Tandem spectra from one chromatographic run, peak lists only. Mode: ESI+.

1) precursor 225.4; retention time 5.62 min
(169.3,999),(168.3,731),(225.4,684),(85.0,238),(169.3,234),(86.1,223),(127.2,186),(126.2,172),(225.4,166),(225.4,153),(193.3,137),(144.1,133),(162.2,114),(118.1,111),(207.4,100),(93.2,73),(58.1,67),(114.1,64),(94.2,57),(57.1,52),(162.1,50),(87.1,48)

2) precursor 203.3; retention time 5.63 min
(121.2,999),(203.3,979),(83.2,206),(55.1,159),(76.1,152),(71.1,132),(158.2,30)

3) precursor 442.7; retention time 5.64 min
(245.4,999),(227.4,547),(189.3,244),(125.2,114),(246.4,100),(171.3,67),(228.4,56),(97.2,38),(407.6,35),(173.5,34),(198.3,26),(107.2,21)

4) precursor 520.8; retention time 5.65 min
(89.1,999),(133.2,841),(503.8,587),(177.3,260),(504.8,241),(520.8,194),(87.1,93),(173.5,83),(134.2,65),(221.4,60),(90.2,42),(131.2,39),(283.5,36),(459.7,26),(327.5,23),(175.3,23),(415.7,23),(130.2,21),(178.3,20)

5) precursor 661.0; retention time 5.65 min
(301.5,999),(245.4,217),(319.5,212),(283.4,172),(302.5,161),(173.5,151),(227.4,81),(173.5,50),(121.2,38),(279.6,34),(284.4,33),(110.9,31),(220.1,31),(146.8,30),(434.2,30),(306.6,29),(84.4,29),(557.2,28),(129.5,28),(128.1,28),(299.2,28),(170.9,27)

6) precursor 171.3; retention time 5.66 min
(55.1,999),(171.3,922),(83.2,845),(72.1,782),(89.2,755),(125.2,138),(107.2,136),(97.1,87),(89.0,79),(130.1,75),(57.1,71),(131.1,56),(109.8,49),(139.6,47),(83.8,47),(69.8,46),(67.0,46),(58.1,44),(95.4,43),(71.8,42),(65.8,41),(120.2,41)

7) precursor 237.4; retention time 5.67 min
(103.2,999),(59.1,869),(237.4,144),(237.4,99),(237.4,75),(206.3,63),(173.5,60),(87.1,59),(173.1,54),(219.4,48),(192.3,47),(220.4,41),(84.2,36),(237.4,34),(127.1,33),(191.4,33),(208.4,33),(161.3,32),(145.1,26),(150.1,24),(191.2,24),(155.1,22)

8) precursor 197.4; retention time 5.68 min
(179.3,999),(95.2,457),(197.4,451),(114.1,184),(116.1,125),(73.0,78),(197.3,71),(173.5,70),(96.2,68),(113.1,66),(57.0,60),(179.3,56),(197.3,55),(67.1,53),(54.0,51),(109.2,48),(185.2,45),(134.1,44),(116.1,43),(128.1,41),(115.1,41),(157.1,41)

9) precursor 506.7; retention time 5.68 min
(245.4,999),(189.3,303),(471.6,210),(246.4,151),(175.3,105),(157.2,91),(213.3,89),(263.4,62),(472.6,56),(231.4,56),(173.5,54),(111.2,48),(83.2,47),(139.2,44),(190.3,35),(143.2,28)

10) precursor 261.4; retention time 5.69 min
(229.4,999),(261.4,309),(244.4,248),(261.5,195),(186.3,98),(173.5,86),(214.3,82),(201.3,62),(261.4,51),(216.4,45),(101.2,35),(91.1,33),(112.8,33),(240.5,32),(187.3,29),(57.5,28),(94.2,28),(126.1,27),(74.1,26),(261.7,25),(67.1,23)

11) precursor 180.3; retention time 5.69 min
(180.3,999),(57.0,423),(123.2,212),(98.1,67),(120.2,28),(116.1,27),(117.1,19),(114.1,18),(180.3,16),(173.5,13),(140.1,13),(139.2,12),(137.2,10),(180.2,10),(58.0,9)

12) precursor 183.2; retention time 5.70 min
(114.1,999),(119.1,407),(142.1,221),(183.4,182),(57.0,182),(123.2,181),(142.1,180),(132.1,164),(183.3,145),(73.0,116),(99.1,108),(95.2,102),(183.3,100),(91.0,97),(183.2,88),(60.0,87),(183.3,84),(165.3,75),(97.2,74),(183.3,72),(101.1,70),(173.5,65)

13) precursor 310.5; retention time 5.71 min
(310.5,999),(212.3,473),(310.5,267),(173.5,209),(161.3,168),(59.1,114),(292.4,92),(292.5,83),(205.2,69),(310.5,68),(310.5,67),(101.2,65),(135.2,65),(134.2,56),(133.5,56),(109.8,52),(64.8,51),(73.2,49)

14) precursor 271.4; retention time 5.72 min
(271.4,999),(271.5,731),(115.2,218),(99.2,153),(225.4,83),(210.3,77),(271.4,57),(173.5,54),(225.3,49),(271.4,26),(253.3,25),(197.3,25),(271.4,19),(81.2,18),(140.5,18),(182.3,17),(230.3,17),(239.8,16),(200.3,14)

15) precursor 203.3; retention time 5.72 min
(121.2,999),(203.3,843),(83.2,190),(76.1,164),(55.1,149),(71.1,144),(158.2,32)

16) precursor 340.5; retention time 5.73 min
(340.5,999),(304.5,350),(322.5,347),(264.4,64),(276.5,56),(305.5,53),(340.6,39),(286.5,38),(246.4,36),(198.3,32),(248.4,29),(323.5,29),(234.4,27),(262.4,26),(173.5,24),(173.5,20),(158.1,9)

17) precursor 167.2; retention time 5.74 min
(85.0,999),(103.1,213),(126.1,100),(121.1,90),(57.0,88),(144.1,75),(167.3,28),(167.3,26),(57.1,22),(167.2,20)

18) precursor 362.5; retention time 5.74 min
(362.5,999),(232.3,115),(173.5,63),(245.3,57),(362.6,55),(250.3,47),(362.5,45),(302.4,35),(362.6,25),(169.3,23),(146.8,23),(243.3,22),(255.6,22),(274.4,21),(85.0,19),(63.1,18),(173.5,17),(63.6,15)

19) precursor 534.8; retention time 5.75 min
(103.1,999),(89.1,666),(133.2,656),(517.8,493),(173.5,321),(534.8,277),(518.8,223),(177.3,200),(87.1,176),(147.2,171),(131.2,95),(191.3,87),(175.3,77),(207.3,67),(441.2,59),(435.5,57),(92.2,55),(87.7,55),(221.4,53),(235.4,51),(280.3,51),(72.9,48)

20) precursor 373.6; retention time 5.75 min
(228.4,999),(114.2,694),(373.6,225),(355.6,190),(373.5,121),(173.5,116),(173.5,62),(132.2,53),(229.4,53),(245.4,45),(238.0,38),(96.1,36),(240.1,36),(189.9,35),(92.7,34),(108.8,34),(72.3,34),(81.9,34),(219.9,32)

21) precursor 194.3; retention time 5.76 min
(176.3,999),(194.3,127),(133.2,104),(194.3,71),(135.2,47),(166.3,40)

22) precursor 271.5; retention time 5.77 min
(271.5,999),(99.2,289),(225.4,166),(271.4,135),(230.4,101),(109.2,15)

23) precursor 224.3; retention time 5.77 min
(224.4,999),(114.1,709),(93.2,660),(165.2,401),(142.1,378),(121.2,271),(79.1,176),(160.1,142),(58.1,133),(132.1,111),(91.1,110),(224.3,92),(60.1,83),(98.1,71),(57.0,70),(119.2,64),(168.3,60),(95.1,56),(156.1,40),(183.2,37),(224.4,37),(155.1,35)

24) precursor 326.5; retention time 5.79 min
(326.5,999),(280.4,450),(275.4,235),(95.2,234),(74.1,198),(175.3,194),(248.4,175),(203.3,170),(161.3,156),(266.4,140),(193.3,127),(202.3,125),(326.6,119),(285.3,106),(133.2,92),(294.4,85),(220.4,78),(155.3,77),(99.1,61),(303.4,58),(257.3,37)

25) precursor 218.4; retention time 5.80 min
(155.3,999),(97.2,394),(113.2,174),(95.2,130),(201.3,116),(115.2,82),(143.2,44),(71.1,24)

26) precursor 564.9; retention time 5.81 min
(89.1,999),(133.2,910),(547.9,572),(548.9,278),(177.3,274),(564.9,264),(87.1,110),(221.4,64),(90.2,59),(134.2,51),(283.5,44),(131.2,37),(503.8,34),(309.5,29),(175.3,28),(173.5,27),(130.2,27),(178.3,27),(265.4,26),(459.7,23),(173.5,23)

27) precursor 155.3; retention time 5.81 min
(97.2,999),(113.2,415),(95.2,287),(155.3,185),(67.1,135),(73.1,107),(155.3,101),(114.1,89),(71.1,73),(114.2,61),(73.0,56),(55.1,56),(69.1,45),(79.1,36),(91.0,33)

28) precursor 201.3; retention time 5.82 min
(97.2,999),(155.3,751),(115.2,434),(113.2,339),(95.2,264),(143.2,118),(71.1,105),(69.1,85),(73.1,63),(137.2,57),(201.3,56),(173.5,46),(67.1,36),(173.5,28),(201.3,21)

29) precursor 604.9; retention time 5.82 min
(245.4,999),(189.3,167),(246.4,131),(263.4,112),(173.5,110),(213.3,91),(157.2,49),(111.2,46),(231.4,40),(145.2,35),(139.2,32),(171.3,32),(163.2,30),(85.1,27),(173.6,25),(91.1,25)

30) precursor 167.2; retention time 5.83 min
(167.3,999),(85.0,483),(96.2,109),(103.1,101),(126.1,53),(107.2,48),(144.1,48),(57.0,47),(149.2,43),(121.1,37),(167.3,35),(109.2,26),(83.1,20),(81.2,18),(109.2,17),(110.2,16),(79.1,13),(56.1,13),(121.2,12),(57.1,10),(93.2,10)

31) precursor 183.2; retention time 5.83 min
(114.1,999),(119.1,286),(123.2,193),(132.1,169),(57.0,161),(142.1,150),(137.2,137),(73.0,117),(183.4,116),(95.2,105),(142.1,94),(183.3,79),(91.0,74),(99.1,69),(160.1,66),(71.1,62),(109.2,61),(101.2,56),(183.4,55),(60.0,54),(101.1,50),(173.5,50)

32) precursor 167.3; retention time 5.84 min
(167.3,999),(85.0,441),(107.2,125),(96.2,121),(167.3,119),(149.2,100),(103.1,99),(126.1,55),(109.2,55),(81.2,55),(57.0,47),(144.1,39),(121.1,37),(121.2,32),(83.1,29),(79.1,25),(93.2,20),(109.2,16),(57.1,13),(71.1,11),(91.1,11),(56.1,10)

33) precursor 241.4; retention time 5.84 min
(115.2,999),(241.4,926),(160.1,272),(132.1,263),(116.1,124),(200.4,117),(173.5,101),(155.3,100),(127.2,86),(101.2,79),(178.2,73),(223.3,45),(81.2,44),(97.2,41),(150.1,40),(223.4,38),(145.2,38),(95.2,38),(212.4,32),(57.8,31),(131.2,30),(161.8,29)

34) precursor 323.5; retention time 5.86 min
(120.2,999),(180.3,768),(84.1,225),(144.2,80),(306.4,80),(121.2,76),(323.5,76),(246.4,63),(186.3,57),(163.2,44),(181.3,43),(121.2,42),(131.2,38),(116.2,22)

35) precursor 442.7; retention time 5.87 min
(245.4,999),(227.4,620),(189.3,222),(246.4,103),(125.2,86),(228.4,55),(171.3,51),(97.2,37),(263.4,29)

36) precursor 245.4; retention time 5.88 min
(245.4,999),(189.3,910),(125.2,880),(97.2,863),(55.1,635),(83.2,358),(107.2,264),(57.1,228),(227.4,215),(171.3,185),(67.1,174),(177.1,154),(79.1,123),(81.2,122),(69.1,110),(135.2,98),(173.5,86),(115.1,84),(133.1,78),(69.1,66),(195.2,64),(55.1,47)

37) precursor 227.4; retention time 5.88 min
(227.4,999),(125.2,538),(97.2,508),(55.1,473),(227.4,422),(123.2,376),(85.0,355),(109.2,299),(164.1,285),(120.1,280),(81.2,272),(107.2,255),(209.4,248),(67.1,230),(173.5,217),(189.3,209),(79.1,195),(227.4,191),(126.2,189),(115.1,149),(69.1,130),(162.2,120)

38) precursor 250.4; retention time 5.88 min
(250.4,999),(186.3,704),(214.4,666),(232.4,440),(134.2,54),(173.5,51),(250.4,44),(232.3,40),(59.1,36),(172.3,31),(85.0,31),(124.1,20),(162.3,20),(191.3,19),(204.1,15),(158.3,14)

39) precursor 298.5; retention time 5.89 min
(59.1,999),(147.2,456),(103.2,408),(281.5,175),(165.3,74),(298.5,41),(173.5,38),(87.1,34),(133.2,30),(89.1,25),(117.2,21)

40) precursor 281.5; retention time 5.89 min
(59.1,999),(281.4,394),(103.2,287),(147.2,249),(281.5,99),(173.5,96),(235.2,66),(235.3,44),(223.3,43),(281.5,41),(281.4,38),(264.4,36),(217.3,35),(165.3,26),(263.4,25),(87.1,25),(139.2,23),(85.0,22),(89.1,22)

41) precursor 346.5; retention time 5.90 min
(346.5,999),(173.5,102),(346.6,58),(100.2,44),(173.5,44),(328.6,43),(170.6,40),(79.3,38),(60.2,37),(218.4,37),(71.2,37),(97.6,36),(104.7,32),(147.2,32),(69.1,30),(75.6,29),(71.7,28)

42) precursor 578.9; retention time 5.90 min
(103.1,999),(89.1,612),(133.2,590),(561.9,447),(578.9,335),(87.1,271),(177.3,234),(173.5,192),(562.9,180),(173.5,165),(235.4,117),(147.2,96),(301.4,72),(131.2,71),(124.1,67),(375.5,65),(140.6,63),(137.5,63),(270.4,61),(259.4,59),(422.3,59),(204.7,57)

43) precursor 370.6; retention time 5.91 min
(370.6,999),(324.6,122),(198.4,64),(173.5,44),(129.2,41),(147.2,26),(85.2,26),(101.2,20),(227.4,18),(111.2,18),(370.7,12),(71.2,12),(166.3,12),(257.4,11),(112.8,11),(289.7,11),(325.6,11),(111.4,11),(71.1,10),(74.9,10),(88.9,10),(98.1,10)

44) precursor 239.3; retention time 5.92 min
(239.3,999),(198.3,717),(239.4,684),(173.5,508),(180.3,312),(89.1,252),(197.3,215),(181.3,157),(179.3,141),(221.4,140),(136.3,115),(95.1,100),(133.2,95),(109.2,89),(135.3,83),(107.2,80),(186.8,70)

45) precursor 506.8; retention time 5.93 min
(147.2,999),(453.7,289),(191.3,272),(95.1,253),(145.2,178),(173.5,157),(77.1,149),(173.5,125),(281.4,118),(189.3,117),(454.7,107),(121.2,79),(235.3,50),(165.2,50),(96.1,50),(309.4,48),(78.5,47),(105.3,47),(79.0,46),(257.9,45),(116.3,44),(291.0,44)

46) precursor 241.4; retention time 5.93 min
(99.1,999),(115.2,503),(241.4,412),(125.2,316),(107.2,264),(71.1,169),(160.1,97),(132.1,78),(127.2,53),(116.1,43),(81.2,39),(173.5,35),(178.2,28),(79.1,28),(109.2,26),(143.2,26),(200.4,24),(150.1,23)

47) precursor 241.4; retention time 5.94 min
(99.1,999),(115.2,649),(241.4,463),(125.2,287),(107.2,261),(71.1,168),(132.1,142),(160.1,117),(116.1,85),(127.2,80),(81.2,42),(178.2,41),(143.2,40),(200.4,35),(173.5,34),(83.1,32),(109.2,31),(150.1,30),(79.1,25),(223.4,24),(205.3,23)

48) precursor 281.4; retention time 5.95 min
(59.1,999),(281.4,490),(103.2,385),(147.2,328),(281.5,130),(173.5,59),(281.4,53),(235.2,50),(165.3,42),(99.1,41),(139.2,37),(223.3,36),(95.2,33),(87.1,30),(263.4,26),(281.5,23),(245.4,21)

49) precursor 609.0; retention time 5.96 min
(89.1,999),(133.2,805),(591.9,477),(609.0,303),(177.3,250),(592.9,199),(87.1,126),(134.2,54),(221.4,49),(131.2,49),(547.9,35),(90.2,35),(283.5,33),(327.5,31),(173.5,29),(175.3,28),(353.6,26),(265.4,26),(309.5,22),(130.2,22)

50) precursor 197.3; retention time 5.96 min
(179.3,999),(197.3,790),(133.2,547),(107.2,469),(135.3,411),(161.3,329),(105.2,196),(93.2,159),(91.1,107),(179.3,105),(114.1,72),(119.2,64),(197.4,62),(109.2,56),(81.2,52),(121.2,49),(95.2,48),(123.2,28),(73.0,20)

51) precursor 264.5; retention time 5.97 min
(264.5,999),(264.4,188),(246.4,135),(173.5,55),(219.4,39),(264.5,29),(246.4,24),(173.1,24),(173.5,20),(174.3,20),(88.2,19),(186.7,19),(191.3,18),(223.6,18),(75.2,18),(73.2,18),(118.0,16),(227.3,16),(144.1,15)

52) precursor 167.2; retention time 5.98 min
(107.2,999),(85.0,878),(167.3,576),(149.2,481),(167.3,435),(109.2,328),(121.2,284),(79.1,264),(81.2,220),(93.2,173),(103.1,168),(105.2,120),(121.1,88),(91.1,84),(144.1,83),(126.1,82),(57.0,81),(131.2,71),(110.2,55),(97.2,48),(95.2,47),(71.1,46)

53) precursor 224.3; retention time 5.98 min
(224.4,999),(114.1,756),(93.2,640),(165.2,436),(142.1,412),(121.2,245),(160.1,170),(79.1,162),(224.4,160),(58.1,136),(132.1,110),(91.1,107),(60.1,81),(57.0,64),(119.2,63),(98.1,63),(156.1,49),(155.1,48),(183.2,46),(95.1,43),(73.0,39),(178.1,35)

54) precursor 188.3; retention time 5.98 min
(83.2,999),(156.3,939),(139.2,761),(111.2,599),(55.1,549),(174.3,412),(69.1,327),(128.2,288),(157.2,189),(93.2,152),(110.2,100),(95.2,96),(138.2,90),(121.2,68),(55.1,67),(86.2,64),(188.3,57),(106.1,24),(179.2,23)

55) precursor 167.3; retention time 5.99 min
(107.2,999),(85.0,942),(149.2,477),(167.3,465),(167.3,376),(109.2,354),(79.1,320),(121.2,295),(81.2,242),(103.1,218),(93.2,184),(91.1,121),(57.0,115),(105.2,106),(149.2,105),(121.1,70),(167.2,68),(131.2,66),(71.1,65),(126.1,56),(55.1,50),(97.2,48)

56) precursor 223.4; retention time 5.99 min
(223.4,999),(114.1,796),(142.1,404),(160.1,181),(152.2,154),(93.2,143),(132.1,111),(165.2,81),(98.1,66),(156.1,54),(205.4,51),(121.2,44),(72.2,43),(57.0,40),(141.1,39),(73.0,37),(58.1,37),(91.1,35),(138.1,35),(183.2,34),(155.1,34),(223.4,33)

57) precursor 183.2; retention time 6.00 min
(114.1,999),(119.1,289),(142.1,148),(57.0,148),(132.1,145),(123.2,144),(183.4,127),(142.1,122),(73.0,98),(91.0,98),(60.0,88),(101.1,84),(160.1,83),(99.1,80),(165.3,76),(98.1,64),(137.2,59),(125.2,57),(95.2,55),(173.5,48),(81.2,46),(183.3,39)

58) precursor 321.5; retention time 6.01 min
(289.4,999),(321.5,424),(229.4,149),(290.4,83),(321.4,39),(216.3,30),(257.4,22),(173.5,21)

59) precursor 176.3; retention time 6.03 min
(176.3,999),(107.2,149),(176.3,111),(173.5,102),(120.2,91),(84.1,50),(124.2,43),(134.2,42),(176.2,36),(62.6,34),(147.5,34),(115.1,33),(170.9,31),(176.4,31),(69.9,30),(58.6,29)

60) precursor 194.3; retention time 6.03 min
(114.1,999),(73.0,350),(132.1,230),(91.0,223),(178.3,93),(81.2,69),(155.1,65),(154.2,51),(109.1,32),(122.2,24),(109.2,21),(98.2,21)

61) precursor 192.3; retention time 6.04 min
(128.1,999),(192.3,436),(100.1,313),(110.1,189),(105.1,152),(87.1,140),(192.4,130),(151.2,127),(82.1,93),(108.1,75),(146.2,62),(69.1,60),(149.2,54),(118.2,48),(123.2,45),(192.3,36),(173.5,31),(105.2,30)

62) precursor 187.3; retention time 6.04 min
(137.2,999),(109.2,860),(81.2,470),(173.5,98),(79.1,79),(88.1,74),(111.2,54),(127.2,54),(173.3,47),(155.2,45),(187.3,44),(67.1,42),(83.2,39),(55.1,32),(119.2,29),(93.2,29),(91.1,28)

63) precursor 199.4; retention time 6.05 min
(199.4,999),(115.1,137),(115.2,127),(74.2,76),(56.0,57),(173.5,43),(138.1,37),(159.1,34),(136.1,27),(177.1,21),(154.1,19),(100.2,18),(135.2,11),(97.1,11),(73.0,10),(126.1,10),(108.1,9),(91.0,8),(114.1,8),(125.1,7),(158.2,6),(129.1,6)

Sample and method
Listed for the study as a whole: Synechococcus, environmental samples
Mass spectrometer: Orbitrap ID-X
Preparation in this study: Solid-phase extraction (PPL) of marine DOM and algal extracts; LC-MS/MS on Orbitrap ID-X, positive mode, data-dependent MS2.
Material: algal extract
Extract: PPL solid-phase extraction
Method: Orbitrap ID-X, positive mode, MS2
Title: DOM Interlab-LCMS 2021 - lab13
Repository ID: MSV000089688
